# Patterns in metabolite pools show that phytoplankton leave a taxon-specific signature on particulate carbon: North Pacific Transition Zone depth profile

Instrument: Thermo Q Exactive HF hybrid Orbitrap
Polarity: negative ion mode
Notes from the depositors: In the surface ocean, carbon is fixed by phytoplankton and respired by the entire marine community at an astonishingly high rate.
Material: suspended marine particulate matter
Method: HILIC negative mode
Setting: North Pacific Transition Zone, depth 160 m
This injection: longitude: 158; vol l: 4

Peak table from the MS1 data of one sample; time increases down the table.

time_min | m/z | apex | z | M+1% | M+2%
0.09 | 122.035 | 3.9e5 | - | - | -
0.09 | 131.035 | 3.5e5 | - | - | -
0.09 | 115.003 | 3.2e5 | - | - | -
0.09 | 96.008 | 2.6e5 | - | - | -
0.09 | 114.019 | 2.2e5 | - | - | -
0.09 | 159.067 | 2.2e5 | - | - | -
0.09 | 165.019 | 1.9e5 | - | - | -
0.09 | 160.896 | 1.8e5 | - | - | -
0.09 | 110.024 | 1.4e5 | - | - | -
0.09 | 129.018 | 1.2e5 | - | - | -
0.09 | 84.020 | 1.1e5 | - | - | -
0.09 | 137.035 | 1.1e5 | - | - | -
0.09 | 244.986 | 9.6e4 | - | - | -
0.09 | 140.046 | 9.0e4 | - | - | -
0.09 | 103.003 | 7.6e4 | - | - | -
0.09 | 138.030 | 7.2e4 | - | - | -
0.11 | 74.024 | 2.8e5 | - | - | -
0.14 | 300.980 | 2.9e5 | - | - | -
0.14 | 162.893 | 1.9e5 | - | - | -
0.16 | 98.966 | 3.7e5 | - | - | -
0.16 | 112.998 | 3.4e5 | - | - | -
0.16 | 61.026 | 2.3e5 | - | - | -
0.16 | 89.023 | 2.2e5 | - | - | -
0.16 | 194.906 | 1.6e5 | - | - | -
0.17 | 60.978 | 2.5e5 | - | - | -
0.17 | 284.268 | 1.9e5 | - | - | -
0.17 | 160.911 | 1.8e5 | - | - | -
0.17 | 129.055 | 1.7e5 | - | - | -
0.17 | 249.970 | 1.7e5 | - | - | -
0.17 | 256.086 | 1.6e5 | - | - | -
0.19 | 154.087 | 1.7e5 | - | - | -
0.20 | 227.624 | 2.7e5 | - | - | -
0.20 | 80.011 | 1.9e5 | - | - | -
0.20 | 214.833 | 1.5e5 | - | - | -
0.20 | 141.001 | 1.4e5 | - | - | -
0.22 | 60.957 | 3.4e5 | - | - | -
0.22 | 250.037 | 1.2e5 | - | - | -
0.22 | 128.034 | 1.2e5 | - | - | -
0.23 | 171.066 | 2.1e5 | - | - | -
0.23 | 138.019 | 1.2e5 | - | - | -
0.25 | 167.053 | 1.6e5 | - | - | -
0.26 | 143.915 | 1.3e5 | - | - | -
0.28 | 206.047 | 2.3e5 | - | - | -
0.30 | 60.957 | 2.8e5 | - | - | -
0.30 | 100.003 | 9.1e4 | - | - | -
0.34 | 117.091 | 1.4e5 | - | - | -
0.36 | 61.027 | 3.6e5 | - | - | -
0.37 | 158.008 | 2.1e5 | - | - | -
0.37 | 300.980 | 2.0e5 | - | - | -
0.37 | 154.087 | 1.2e5 | - | - | -
0.39 | 60.979 | 3.0e5 | - | - | -
0.40 | 215.074 | 8.6e4 | - | - | -
0.42 | 256.237 | 1.9e5 | - | - | -
0.42 | 81.045 | 1.7e5 | - | - | -
0.42 | 76.969 | 1.5e5 | - | - | -
0.42 | 212.835 | 1.2e5 | - | - | -
0.42 | 137.035 | 1.1e5 | - | - | -
0.43 | 100.039 | 1.8e5 | - | - | -
0.47 | 171.066 | 1.1e5 | - | - | -
0.47 | 127.039 | 7.8e4 | - | - | -
0.48 | 213.073 | 1.3e5 | - | - | -
0.51 | 338.910 | 1.2e5 | - | - | -
0.53 | 82.040 | 3.8e5 | - | - | -
0.53 | 300.980 | 2.8e5 | - | - | -
0.53 | 96.008 | 1.4e5 | - | - | -
0.53 | 99.019 | 1.4e5 | - | - | -
0.54 | 60.974 | 2.0e5 | - | - | -
0.54 | 560.877 | 1.4e5 | - | - | -
0.54 | 98.966 | 1.4e5 | - | - | -
0.56 | 227.616 | 2.2e5 | - | - | -
0.56 | 158.911 | 1.3e5 | - | - | -
0.59 | 61.009 | 1.9e5 | - | - | -
0.59 | 238.109 | 1.5e5 | - | - | -
0.59 | 140.965 | 1.1e5 | - | - | -
0.60 | 90.970 | 1.1e5 | - | - | -
0.63 | 125.899 | 2.0e5 | - | - | -
0.63 | 102.055 | 1.7e5 | - | - | -
0.66 | 60.975 | 1.8e5 | - | - | -
0.66 | 95.979 | 1.4e5 | - | - | -
0.66 | 117.091 | 1.2e5 | - | - | -
0.68 | 61.998 | 2.2e5 | - | - | -
0.69 | 135.944 | 3.9e5 | - | - | -
0.69 | 61.027 | 3.8e5 | - | - | -
0.69 | 60.979 | 2.3e5 | - | - | -
0.69 | 61.005 | 2.1e5 | - | - | -
0.69 | 249.970 | 1.6e5 | - | - | -
0.69 | 99.019 | 7.4e4 | - | - | -
0.74 | 123.055 | 1.6e5 | - | - | -
0.74 | 132.056 | 1.5e5 | - | - | -
0.74 | 210.059 | 1.2e5 | - | - | -
0.77 | 114.019 | 1.2e5 | - | - | -
0.80 | 227.610 | 2.2e5 | - | - | -
0.80 | 64.000 | 1.5e5 | - | - | -
0.80 | 199.170 | 9.7e4 | - | - | -
0.82 | 105.935 | 1.5e5 | - | - | -
0.82 | 96.959 | 1.3e5 | - | - | -
0.86 | 72.008 | 1.3e5 | - | - | -
0.91 | 91.029 | 4.0e5 | - | - | -
0.91 | 227.606 | 2.2e5 | - | - | -
0.91 | 81.045 | 2.1e5 | - | - | -
0.92 | 138.019 | 1.1e5 | - | - | -
0.94 | 60.957 | 3.0e5 | - | - | -
0.94 | 76.969 | 1.8e5 | - | - | -
0.94 | 143.034 | 1.6e5 | - | - | -
0.94 | 336.328 | 1.1e5 | - | - | -
0.95 | 60.975 | 1.7e5 | - | - | -
0.95 | 158.008 | 1.4e5 | - | - | -
0.97 | 61.998 | 2.0e5 | - | - | -
0.97 | 154.087 | 1.4e5 | - | - | -
1.01 | 82.960 | 1.1e5 | - | - | -
1.03 | 250.037 | 1.4e5 | - | - | -
1.03 | 346.872 | 1.2e5 | - | - | -
1.03 | 210.059 | 1.1e5 | - | - | -
1.04 | 115.003 | 8.4e4 | - | - | -
1.06 | 60.974 | 1.4e5 | - | - | -
1.06 | 114.019 | 7.8e4 | - | - | -
1.07 | 157.050 | 1.7e5 | - | - | -
1.09 | 132.056 | 2.2e5 | - | - | -
1.09 | 101.023 | 1.3e5 | - | - | -
1.09 | 116.906 | 1.1e5 | - | - | -
1.09 | 117.091 | 1.0e5 | - | - | -
1.11 | 184.007 | 1.4e5 | - | - | -
1.12 | 118.903 | 9.5e4 | - | - | -
1.14 | 130.930 | 1.8e5 | - | - | -
1.14 | 227.202 | 1.5e5 | - | - | -
1.14 | 96.959 | 1.3e5 | - | - | -
1.15 | 227.601 | 2.2e5 | - | - | -
1.15 | 89.023 | 1.5e5 | - | - | -
1.17 | 82.029 | 1.4e5 | - | - | -
1.17 | 60.959 | 1.3e5 | - | - | -
1.18 | 130.930 | 1.4e5 | - | - | -
1.18 | 213.073 | 1.1e5 | - | - | -
1.20 | 151.039 | 8.4e4 | - | - | -
1.23 | 300.980 | 2.2e5 | - | - | -
1.24 | 102.055 | 1.7e5 | - | - | -
1.26 | 125.899 | 1.3e5 | - | - | -
1.26 | 154.087 | 1.2e5 | - | - | -
1.27 | 160.911 | 1.2e5 | - | - | -
1.27 | 79.956 | 1.1e5 | - | - | -
1.30 | 61.010 | 2.2e5 | - | - | -
1.30 | 226.054 | 1.4e5 | - | - | -
1.32 | 60.974 | 2.2e5 | - | - | -
1.33 | 158.911 | 1.1e5 | - | - | -
1.33 | 117.091 | 1.0e5 | - | - | -
1.35 | 336.328 | 1.3e5 | - | - | -
1.36 | 146.024 | 7.0e4 | - | - | -
1.38 | 64.000 | 1.3e5 | - | - | -
1.38 | 80.011 | 1.3e5 | - | - | -
1.38 | 95.979 | 1.3e5 | - | - | -
1.39 | 60.978 | 2.5e5 | - | - | -
1.41 | 227.596 | 2.2e5 | - | - | -
1.41 | 61.006 | 1.8e5 | - | - | -
1.41 | 114.019 | 1.1e5 | - | - | -
1.42 | 377.143 | 2.4e5 | - | - | -
1.42 | 107.933 | 1.0e5 | - | - | -
1.46 | 91.029 | 4.4e5 | - | - | -
1.46 | 82.029 | 3.8e5 | - | - | -
1.46 | 123.055 | 2.0e5 | - | - | -
1.46 | 171.066 | 1.5e5 | - | - | -
1.46 | 157.050 | 1.3e5 | - | - | -
1.47 | 125.899 | 1.8e5 | - | - | -
1.49 | 61.002 | 3.9e5 | - | - | -
1.49 | 61.036 | 3.3e5 | - | - | -
1.49 | 61.037 | 1.4e5 | - | - | -
1.49 | 184.007 | 1.0e5 | - | - | -
1.49 | 91.039 | 8.1e4 | - | - | -
1.52 | 60.957 | 3.2e5 | - | - | -
1.52 | 61.027 | 2.1e5 | - | - | -
1.52 | 227.202 | 1.5e5 | - | - | -
1.52 | 210.059 | 1.3e5 | - | - | -
1.52 | 101.023 | 1.3e5 | - | - | -
1.52 | 346.873 | 9.6e4 | - | - | -
1.53 | 99.019 | 1.1e5 | - | - | -
1.53 | 214.081 | 1.0e5 | - | - | -
1.55 | 165.040 | 1.3e5 | - | - | -
1.56 | 60.956 | 3.2e5 | - | - | -
1.56 | 167.053 | 1.5e5 | - | - | -
1.56 | 213.073 | 1.3e5 | - | - | -
1.59 | 293.176 | 4.4e5 | - | - | -
1.59 | 338.239 | 2.6e5 | - | - | -
1.59 | 61.009 | 2.0e5 | - | - | -
1.59 | 160.911 | 1.3e5 | - | - | -
1.59 | 138.019 | 1.2e5 | - | - | -
1.61 | 199.170 | 2.9e5 | - | - | -
1.61 | 289.145 | 2.2e5 | - | - | -
1.61 | 60.974 | 1.9e5 | - | - | -
1.62 | 60.979 | 1.5e5 | - | - | -
1.62 | 336.223 | 1.4e5 | - | - | -
1.62 | 104.042 | 9.5e4 | - | - | -
1.64 | 79.956 | 1.2e5 | - | - | -
1.65 | 61.027 | 3.8e5 | - | - | -
1.65 | 247.134 | 3.2e5 | - | - | -
1.65 | 426.839 | 2.6e5 | - | - | -
1.65 | 370.229 | 2.0e5 | - | - | -
1.65 | 96.008 | 9.6e4 | - | - | -
1.65 | 130.930 | 9.4e4 | - | - | -
1.67 | 263.129 | 2.4e5 | - | - | -
1.67 | 118.992 | 2.0e5 | - | - | -
1.67 | 185.154 | 9.5e4 | - | - | -
1.68 | 82.029 | 3.3e5 | - | - | -
